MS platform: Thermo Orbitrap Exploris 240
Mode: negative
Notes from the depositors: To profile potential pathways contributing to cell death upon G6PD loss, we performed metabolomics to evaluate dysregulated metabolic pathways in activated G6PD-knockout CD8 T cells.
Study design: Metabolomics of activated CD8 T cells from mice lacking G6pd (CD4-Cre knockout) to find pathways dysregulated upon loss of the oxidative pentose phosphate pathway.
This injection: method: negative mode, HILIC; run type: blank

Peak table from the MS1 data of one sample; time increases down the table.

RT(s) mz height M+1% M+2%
168 335.902 6.1e4 - -
168 244.961 3.2e4 - -
168 310.902 3.0e4 - -
168 474.842 2.1e4 37 -
168 176.929 1.5e4 - -
168 514.835 1.2e4 - -
168 360.877 1.1e4 - -
168 413.879 1.0e4 - -
168 234.921 1.0e4 - -
168 260.918 9.6e3 - -
168 435.861 8.3e3 - -
168 184.938 8.2e3 - -
168 517.853 7.4e3 - -
168 311.901 6.0e3 - -
169 429.192 7.6e4 23 -
169 277.931 5.3e4 - -
169 80.965 5.2e4 - -
169 396.865 3.5e4 29 -
169 436.857 3.4e4 29 15
169 208.105 2.5e4 - -
169 257.935 1.9e4 - -
169 458.839 1.9e4 - -
169 168.980 1.8e4 - -
169 489.213 1.8e4 - -
169 259.921 1.6e4 - -
169 145.069 1.5e4 - -
169 300.911 1.2e4 - -
169 200.951 1.1e4 - -
169 156.954 1.0e4 - -
169 270.957 9.7e3 - -
169 235.170 7.9e3 - -
169 322.950 7.2e3 - -
169 540.831 6.9e3 - -
169 295.920 6.7e3 - -
171 286.239 3.2e4 - -
171 257.925 2.7e4 - -
171 167.983 2.4e4 - -
171 376.890 1.7e4 - -
171 380.905 1.7e4 - -
171 496.824 1.4e4 - -
